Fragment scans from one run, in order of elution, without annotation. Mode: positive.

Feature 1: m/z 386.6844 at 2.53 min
Big peaks | 136.0745,227.1128,244.1397
Mid-size peaks | 123.0434,165.0531,182.0807,185.0938,209.1023,228.1158,379.2087
Small peaks | 70.0647,115.0853,119.0482,137.0778,147.0423,157.0969,245.1432,380.2095

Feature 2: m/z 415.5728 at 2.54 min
Big peaks | 129.1010
Mid-size peaks | 84.0804,147.1104,202.0646,216.1329,244.1638
Small peaks | 70.0667,136.0749,155.1155,201.0860,210.1552,228.1684,240.1334,297.1919,315.2031

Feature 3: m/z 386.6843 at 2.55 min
Big peaks | 136.0745,227.1130,244.1396
Mid-size peaks | 165.0535,209.1022,228.1163,379.2084
Small peaks | 70.0646,115.0856,119.0479,123.0427,137.0778,147.0432,157.0965,182.0811,185.0938,245.1422,380.2102

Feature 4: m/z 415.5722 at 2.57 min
Big peaks | 129.1005
Mid-size peaks | 84.0798,147.1116,244.1639,315.2029
Small peaks | 70.0630,130.0852,130.1075,157.0944,198.1246,201.0844,203.0839,216.1339,226.1579,227.1403,245.1686,297.1921

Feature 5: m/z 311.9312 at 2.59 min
Big peaks | 129.1012
Mid-size peaks | 84.0827,130.0847,147.1100,216.1345,244.1639
Small peaks | 70.0637,72.0791,104.0519,130.1050,136.0714,141.1006,155.1152,173.0920,181.1325,183.1476,195.1163,240.1303

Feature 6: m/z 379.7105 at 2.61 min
Big peaks | 175.1181,288.2020
Mid-size peaks | 84.0432,86.0950,87.0546,102.0544,116.0700,139.0497,157.0605,158.0909,171.0763,181.0605,183.1122,199.0708,200.1378,216.0968,226.0808,271.1751

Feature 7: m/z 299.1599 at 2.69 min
Big peaks | 120.0797
Mid-size peaks | 103.0532,287.1494
Small peaks | 70.0648,84.0436,93.0686,98.0593,112.0860,115.0856,121.0829,140.0802,157.1075,166.0853,185.1024,228.1009,245.1273,286.1502,288.1521

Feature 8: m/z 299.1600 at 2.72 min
Big peaks | 120.0796
Mid-size peaks | 103.0533,287.1491
Small peaks | 70.0646,84.0436,98.0596,112.0859,115.0851,121.0828,140.0811,157.1072,166.0853,185.1019,228.1004,245.1268,286.1497,288.1529

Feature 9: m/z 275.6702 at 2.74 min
Big peaks | 136.0745,239.1486
Mid-size peaks | 70.0643,91.0527,112.0864,119.0478,180.1005,185.1019,197.1292,256.1752
Small peaks | 72.0786,86.0955,115.0849,137.0778,143.0807,233.1274,240.1531,258.1245

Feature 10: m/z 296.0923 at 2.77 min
Big peaks | 181.0303,196.0538
Mid-size peaks | 84.0438,120.0798,130.0478,142.0302,147.0424,161.0591,162.0659,163.0730,173.0908,182.0268,195.0456,197.0601,213.0044,213.9965,238.0875,241.0328

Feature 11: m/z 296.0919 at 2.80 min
Big peaks | 196.0540
Mid-size peaks | 84.0435,120.0789,130.0473,147.0441,158.0246,161.0593,162.0649,163.0735,179.0506,181.0287,182.0286,194.0392,195.0447,197.0589,213.0033,213.9975,241.0347

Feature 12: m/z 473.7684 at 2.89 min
Big peaks | 136.0741
Mid-size peaks | 129.1008,169.1321,181.0954,197.1268,240.1323
Small peaks | 91.0529,119.0474,132.1003,137.0774,146.0907,147.0424,202.0844,203.1371,239.1484,268.1638,292.1270,399.2573

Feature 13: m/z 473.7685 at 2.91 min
Big peaks | 136.0740
Mid-size peaks | 129.1009,169.1326,181.0956,197.1268,240.1320
Small peaks | 84.0795,119.0475,129.0649,132.1001,137.0777,147.0427,203.1366,239.1116,239.1477,268.1636,292.1266,399.2589

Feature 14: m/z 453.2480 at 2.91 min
Big peaks | 173.1270,227.1010,329.1814
Mid-size peaks | 86.0960,101.0696,118.0847,129.1006,157.1315,171.0756,183.1126,189.1228,199.1057,200.1382,201.1213,226.1156,228.1330,312.1540,428.2475

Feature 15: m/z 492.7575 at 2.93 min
Big peaks | 136.0740,185.1635,227.1125,366.1643
Mid-size peaks | 72.0803,86.0955,112.0847,157.0960,165.0533,182.0795,185.0910,213.1577,244.1384,269.1124,340.1953,357.2216,379.2062,456.2888

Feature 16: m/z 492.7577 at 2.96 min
Big peaks | 136.0737,185.1630,227.1111,265.0832,366.1642
Mid-size peaks | 70.0644,72.0798,86.0950,155.1153,213.1585,229.2000,244.1395,251.0676,266.0880,275.1469,357.2212,456.2904,464.2481

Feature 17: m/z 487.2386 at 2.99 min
Big peaks | 136.0739
Mid-size peaks | 129.1003,147.0418,181.0956,226.1170,292.1268,390.1632,407.1888
Small peaks | 91.0530,119.0475,120.0791,137.0772,165.0528,182.0796,239.1478,240.1326,293.1121,404.2252

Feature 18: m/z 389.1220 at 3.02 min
Big peaks | 84.0429,130.0477,241.0330,253.0327,355.0748
Mid-size peaks | 155.0801,177.0307,182.0245,196.0546,199.0678,213.9966,220.0780,222.0682,238.0873,242.0351,252.0484,257.0741,270.0597

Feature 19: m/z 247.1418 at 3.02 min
Big peaks | 146.0344,155.1159
Mid-size peaks | 84.0792,89.0368,91.0525,104.0620,112.1111,117.0304,118.0408,119.0471,120.0543,129.1369,132.0365,145.0260,147.0394,237.0861
Small peaks | 113.0701,133.0251

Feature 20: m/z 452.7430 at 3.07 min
Big peaks | 136.0737
Mid-size peaks | 84.0802,86.0954,91.0523,119.0472,129.0995,147.0414,163.0372,204.0980,217.0795,239.0852,292.2008
Small peaks | 102.0521,137.0770,189.0839,220.0949,255.1077,308.1931

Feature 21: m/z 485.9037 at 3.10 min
Big peaks | 136.0734
Mid-size peaks | 84.0792,129.0995,165.0519,182.0785,193.0944,239.0993,240.1304,245.0739,356.1452,373.1684,444.2410,470.2315,472.2329
Small peaks | 119.0470,123.0419,213.1215,453.2059

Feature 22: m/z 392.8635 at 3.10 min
Big peaks | 110.0690,129.0998
Mid-size peaks | 70.0646,84.0798,120.0787,136.0748,155.0893,165.0550,217.1305,226.1527,248.1466,249.1282,266.1568,274.1504,293.1467,310.1716,341.1795,377.1921

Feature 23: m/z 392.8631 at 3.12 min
Big peaks | 136.0729
Mid-size peaks | 110.0693,129.1000,235.1405
Small peaks | 70.0644,84.0798,119.0480,120.0784,130.1030,137.0773,155.0903,217.1288,226.1514,240.1235,248.1457,266.1580,310.1708,377.1891

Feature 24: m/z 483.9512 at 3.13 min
Big peaks | 129.1004,481.2570
Mid-size peaks | 84.0442,84.0802,86.0951,101.0700,130.0469,136.0726,141.1004,147.0738,169.0952,200.1357,240.1311,260.1598,375.7105,439.7400,440.2444,482.2610

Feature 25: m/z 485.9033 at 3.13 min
Big peaks | 129.1001,130.0479
Mid-size peaks | 84.0427,84.0792,86.0954,101.0696,136.0741,141.0997,147.0736,169.0946,240.1328,384.2245,439.7403
Small peaks | 70.0626,130.1004,200.1368,260.1570,425.7424

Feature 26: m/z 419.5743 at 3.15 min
Big peaks | 84.0794,129.1003
Mid-size peaks | 86.0951,136.0740,197.1617,209.0888,214.1894,226.1140,229.1157,342.2111,357.2072,400.2506
Small peaks | 87.0546,155.1137,208.1042,224.1733,337.1444,339.1982

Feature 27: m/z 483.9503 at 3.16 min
Big peaks | 129.0995,130.0477,147.0733
Mid-size peaks | 84.0428,84.0792,86.0947,101.0695,130.1047,136.0716,141.1007,169.0954,240.1315,260.1570,375.7101,425.7451,439.7386,440.2408
Small peaks | 200.1376

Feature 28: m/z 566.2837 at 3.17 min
Big peaks | 86.0947,110.0692,129.1000,136.0733,156.0744,182.0786,215.1361
Mid-size peaks | 165.0517,193.0950,239.0995,239.1454,240.1317,343.1942,373.1700,470.2281,484.1983,492.7383,493.2396

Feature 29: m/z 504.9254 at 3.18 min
Big peaks | 129.0996
Mid-size peaks | 84.0430,84.0796,86.0949,101.0692,110.0691,132.0999,173.1256,217.1283,219.1318,226.1153,235.1182,240.1322,244.1267,245.1258,411.2125,411.7142,485.2691

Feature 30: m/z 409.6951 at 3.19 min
Big peaks | 120.0780,169.1308
Mid-size peaks | 70.0645,130.0477,148.0584,170.1354,197.1259,217.1302,249.1050,326.1672
Small peaks | 84.0433,198.1290,199.1058,209.0894,227.1007,229.1133,245.1237,378.1633

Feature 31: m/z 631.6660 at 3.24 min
Big peaks | 233.1251,261.1197
Mid-size peaks | 70.0646,129.1002,136.0734,183.1465,200.1365,211.1404,234.1271,240.1308,424.1799,425.1857,448.7440,495.2169
Small peaks | 147.0724,262.1218,339.1988,449.2475

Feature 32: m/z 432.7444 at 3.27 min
Big peaks | 136.0737,188.0675
Mid-size peaks | 130.0651,144.0789,146.0572,157.0954,159.0884,167.0781,185.0894,189.0714,205.0957,224.1005,242.1109,313.1476
Small peaks | 86.0938,132.0762,137.0745,187.0692

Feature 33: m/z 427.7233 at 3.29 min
Big peaks | 136.0730,404.2347
Mid-size peaks | 84.0436,112.0837,120.0783,132.0991,137.0762,157.1057,240.1419,257.1690,268.1355,285.1631,405.2373
Small peaks | 86.0940,119.0471,174.1311,197.1257,387.2080

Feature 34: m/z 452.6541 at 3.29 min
Big peaks | 159.0879,217.0359
Mid-size peaks | 130.0623,132.0780,160.0905,188.0667,202.0137,302.1046,395.1421,452.6537
Small peaks | 136.0733,146.0560,235.9963,279.1003,288.1049,293.0998,324.0993,360.1204

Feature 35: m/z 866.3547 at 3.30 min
Big peaks | 517.2322
Mid-size peaks | 136.0727,242.1096,313.1458,518.2352,662.2679,680.2926,866.3543
Small peaks | 185.0883,205.0934,224.0988,285.1510,314.1484,350.1295,499.2169,519.2383,663.2715,681.2957

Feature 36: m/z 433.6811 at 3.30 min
Big peaks | 147.0411,204.0983
Mid-size peaks | 136.0726,188.0673,275.1710,292.1976
Small peaks | 119.0469,137.0744,146.0563,159.0878,189.0691,203.1138,205.0944,218.1134,221.1233,224.0993,242.1091,274.1881

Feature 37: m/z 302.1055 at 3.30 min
Big peaks | 130.0626
Mid-size peaks | 107.0467,159.0882,170.0571,188.0682
Small peaks | 103.0500,110.0704,120.0793,131.0674,132.0756,136.0741,142.0610,143.0688,172.0474,200.1449,203.0622,229.0772,246.0723

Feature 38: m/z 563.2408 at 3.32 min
Big peaks | 120.0781,136.0728,207.1090
Mid-size peaks | 182.0783,235.1036,283.1390,329.1445
Small peaks | 121.0808,137.0760,165.0516,208.1124,236.1067,284.1428,311.1346,330.1480,382.1701

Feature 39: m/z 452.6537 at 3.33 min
Big peaks | 217.0369
Mid-size peaks | 130.0624,159.0880,202.0132,235.9964
Small peaks | 129.1012,132.0776,136.0697,188.0648,218.0408,279.0999,288.1131,302.1004,350.1120,360.1146,395.1405,436.0385,452.6536

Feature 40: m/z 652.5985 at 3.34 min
Big peaks | 130.0468,147.0735
Mid-size peaks | 70.0634,105.0635,129.0992,183.1456,198.1197,216.0934,216.1303,226.1141,279.1288,354.2083,370.7121,425.2445,524.3107,530.2850,632.3647,643.3669

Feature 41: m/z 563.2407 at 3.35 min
Big peaks | 120.0785,136.0725,207.1082
Mid-size peaks | 86.0948,121.0819,129.1000,182.0765,208.1150,235.1026,283.1359,300.1869,329.1448
Small peaks | 173.1276,183.1474,203.0789,211.1405,284.1420,330.1528

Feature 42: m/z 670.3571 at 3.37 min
Big peaks | 129.0994,200.0990,201.0834,216.0941,216.1308,226.1144,354.2076,530.2838,643.3644
Mid-size peaks | 84.0424,101.0686,198.1191,218.1094,370.7133,425.2448,524.3105,632.3628,632.8651

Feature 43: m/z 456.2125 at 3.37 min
Big peaks | 129.0989,167.0782,185.0887,226.1506,407.2198
Mid-size peaks | 70.0635,102.0515,104.0504,120.0787,136.0701,140.0673,202.0136,217.0358,217.1297,233.0909,245.1238,310.1689,408.2275

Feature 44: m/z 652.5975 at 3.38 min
Big peaks | 279.1288
Mid-size peaks | 70.0643,129.0993,130.0474,136.0729,147.0723,183.1454,211.1405,226.1158,233.1242,280.1334,374.2011,442.1865
Small peaks | 216.0933,261.1199,354.2066,425.2435,643.3645

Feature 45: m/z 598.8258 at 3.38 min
Big peaks | 129.0990
Mid-size peaks | 130.0477,147.0728,216.1308,226.1157,226.1489,315.1984,407.2275,428.2798,597.2679
Small peaks | 84.0761,136.0726,169.1308,197.1247,297.1880,354.2088,425.2435,525.3253

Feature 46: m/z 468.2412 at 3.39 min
Big peaks | 136.0728
Mid-size peaks | 137.0754,177.0518,193.0937
Small peaks | 86.0937,119.0471,132.0983,143.1167,145.0251,147.0402,171.1093,194.0969,204.0975,221.0892,234.1071,292.1954,295.1602,322.2053

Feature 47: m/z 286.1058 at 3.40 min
Big peaks | 163.0720,164.0795
Mid-size peaks | 123.0410,135.0772,149.0560,155.0128,197.0593
Small peaks | 107.0827,117.0673,124.0477,127.0181,136.0829,140.9964,151.0542,165.0835,169.0651,179.0491,198.0623

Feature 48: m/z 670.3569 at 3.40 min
Big peaks | 129.0993,200.0985,201.0829,216.0939,216.1300,226.1140,354.2074,425.2451,530.2841,643.3658
Mid-size peaks | 84.0424,101.0683,198.1202,218.1095,370.7120,497.2372,524.3097,632.3629

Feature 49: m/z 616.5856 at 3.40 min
Big peaks | 129.0997,200.0988,216.1297
Mid-size peaks | 169.1288,183.1469,198.1205,201.0836,226.1144,256.1621,297.1865,315.1968,354.2071,425.2459,428.2783,524.3116,539.9957,613.3289,614.3333

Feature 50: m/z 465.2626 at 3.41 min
Big peaks | 136.0722
Mid-size peaks | 86.0942,120.0783,129.0983,193.0914
Small peaks | 84.0787,119.0460,132.0994,137.0784,147.0389,169.1288,171.1101,177.0527,186.0899,221.0887,231.1154,268.1601,295.1610

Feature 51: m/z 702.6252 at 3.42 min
Big peaks | 130.0469,147.0729,173.1250
Mid-size peaks | 70.0634,84.0425,129.0992,169.1300,183.1454,198.1203,201.1195,216.0940,216.1300,226.1140,354.2074,357.2050,425.2433,480.2106,524.3092

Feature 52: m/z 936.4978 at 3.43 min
Big peaks | 936.4979
Mid-size peaks | 129.0987,173.1248,201.1194,226.1134,354.2066,425.2437,524.3080,730.3964,732.4173,732.9184,781.9510,782.4530,782.9573,843.4774
Small peaks | 357.2052,733.4182,844.4838

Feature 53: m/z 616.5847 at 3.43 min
Big peaks | 129.0985,539.9949
Mid-size peaks | 101.0678,169.1288,198.1186,200.0991,201.0833,216.1297,226.1136,297.1855,315.1974,354.2027,369.2443,428.2743,475.9775,477.9796,524.3087,558.0055

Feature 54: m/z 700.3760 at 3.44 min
Big peaks | 130.0466,147.0730,173.1248
Mid-size peaks | 70.0632,129.0991,183.1458,198.1197,201.1193,216.0935,216.1301,226.1140,354.2068,357.2056,425.2435,470.7693,480.2119,524.3090,643.3649

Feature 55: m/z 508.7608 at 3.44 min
Big peaks | 120.0782
Mid-size peaks | 84.0787,86.0943,110.0679,127.0834,129.0997,148.0593,167.0894,195.0843,233.1613,239.1449,240.1288,308.1631
Small peaks | 102.0533,130.0488,155.0807,189.0818,191.1124

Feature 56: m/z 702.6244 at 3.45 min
Big peaks | 130.0465,147.0732,173.1250
Mid-size peaks | 70.0636,84.0424,86.0947,115.0838,129.0989,169.1298,183.1449,198.1206,201.1185,216.0935,216.1301,226.1137,354.2077,425.2428,524.3074

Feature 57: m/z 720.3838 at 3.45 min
Big peaks | 173.1246,200.0990,201.0830,226.1142,354.2074
Mid-size peaks | 84.0426,101.0683,129.0990,169.1294,183.1449,198.1196,201.1185,216.0937,218.1093,425.2426,470.7681,524.3090,706.3469

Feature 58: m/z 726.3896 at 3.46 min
Big peaks | 147.0731,169.1297,185.1603,197.1239,226.1135,354.2050,425.2434
Mid-size peaks | 130.0465,173.1250,198.1189,201.1193,213.1552,310.2053,356.1852,524.3091,525.3123,621.3577,720.4261

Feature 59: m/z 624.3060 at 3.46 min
Big peaks | 622.0166
Mid-size peaks | 539.9944
Small peaks | 132.0982,217.0779,219.1292,245.0725,475.9843,477.9788,558.0032

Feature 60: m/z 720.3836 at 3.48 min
Big peaks | 173.1245,200.0987,201.0829,226.1138,354.2068
Mid-size peaks | 70.0637,84.0422,101.0685,129.0988,183.1449,198.1197,201.1181,216.0939,216.1298,218.1089,425.2426,470.7656,524.3087

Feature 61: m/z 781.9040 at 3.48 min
Big peaks | 136.0722,277.1134,292.1231,420.1785
Mid-size peaks | 129.0990,181.0925,229.0884,239.1454,240.1299,243.1041,257.1557,268.1604,276.1285,294.1380,357.1448,381.2420,699.8656,781.9028

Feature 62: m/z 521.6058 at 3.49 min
Big peaks | 136.0726
Mid-size peaks | 86.0940,120.0775,129.0996,137.0767,147.0393,166.0818,169.1328,181.0922,186.0886,197.1245,229.0903,239.1404,240.1292,268.1576,292.1251,311.0971,358.7005

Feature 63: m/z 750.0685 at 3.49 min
Big peaks | 169.1295,185.1606,200.0984,201.0830,213.1553,226.1134,354.2073
Mid-size peaks | 86.0939,197.1239,198.1218,218.1082,310.2055,356.1859,425.2423,524.3083,621.3590,706.3461,720.4232

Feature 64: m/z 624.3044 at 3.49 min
Big peaks | 622.0157
Mid-size peaks | 539.9940
Small peaks | 393.9621,475.9832,477.9797,558.0040

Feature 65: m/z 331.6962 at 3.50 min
Big peaks | 86.0942,120.0773,141.0985,175.1147,253.1609,288.1971,305.1547,322.1807
Mid-size peaks | 110.0207,112.0838,113.1045,155.1143,166.0821,183.1089,183.1327,185.0992,200.1345,263.1342

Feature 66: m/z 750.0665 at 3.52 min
Big peaks | 169.1294,185.1611,200.0987,201.0820,226.1147
Mid-size peaks | 86.0939,197.1245,198.1201,213.1554,218.1081,233.1233,310.2075,354.2064,425.2413,524.3063,621.3590,706.3464,720.4266

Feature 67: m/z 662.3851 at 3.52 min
Big peaks | 662.3840
Mid-size peaks | 200.1347,228.1278,515.3212
Small peaks | 86.0923,136.0712,175.1182,201.1358,229.1335,253.1625,299.1324,305.1560,341.2116,418.2378,497.3078,498.3005,516.3215,645.3560

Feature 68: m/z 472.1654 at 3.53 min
Big peaks | 130.0465,197.0587
Mid-size peaks | 112.0362,163.0715,164.0783,167.0123,223.0737,240.0999,343.1249,397.1345
Small peaks | 84.0422,129.0622,131.0481,177.0287,198.0617,241.1028,251.0679,306.1087

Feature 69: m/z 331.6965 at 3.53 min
Big peaks | 86.0944,141.0980,175.1142,253.1598,288.1958,305.1564,322.1803
Mid-size peaks | 110.0191,112.0842,113.1044,115.0836,120.0775,138.0862,155.1128,166.0822,183.1104,183.1369,200.1357

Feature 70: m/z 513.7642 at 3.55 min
Big peaks | 136.0724,156.0732
Mid-size peaks | 110.0690,120.0767,155.0777,183.1444,217.1281,235.1384,245.1225,252.1271,337.2179,365.2108,366.2080,423.2269
Small peaks | 70.0637,137.0745,240.1661,338.2202

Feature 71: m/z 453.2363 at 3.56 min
Big peaks | 86.0940,102.0518,157.0558,200.1342,216.0928,288.1967,305.1550,322.1802,435.2626
Mid-size peaks | 87.0529,88.0366,171.0723,175.1140,181.0560,199.0660,226.0764,244.0874,253.1603

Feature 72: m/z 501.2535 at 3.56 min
Big peaks | 120.0773,136.0724,287.1441
Mid-size peaks | 84.0420,101.0682,132.0980,137.0756,197.1236,242.1436,243.1287,276.1526,288.1445,304.1697,357.6823,404.2331,415.2004,432.2264
Small peaks | 387.2070

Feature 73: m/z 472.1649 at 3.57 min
Big peaks | 120.0780,130.0457,197.0578
Mid-size peaks | 70.0630,84.0412,86.0945,112.0356,115.0832,129.0985,163.0712,167.0122,177.0299,199.1027,215.1350,223.0725,231.1171,240.0992,343.1247

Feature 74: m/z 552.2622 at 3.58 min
Big peaks | 136.0721
Mid-size peaks | 165.0506,182.0771,183.1448,211.1387,268.1597,292.1223,293.1068,299.1319,327.1269,351.1955
Small peaks | 101.0675,137.0751,247.1001,300.1327,328.1314,369.2054,426.1924

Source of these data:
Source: Mus musculus
Acquired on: impact
Preparation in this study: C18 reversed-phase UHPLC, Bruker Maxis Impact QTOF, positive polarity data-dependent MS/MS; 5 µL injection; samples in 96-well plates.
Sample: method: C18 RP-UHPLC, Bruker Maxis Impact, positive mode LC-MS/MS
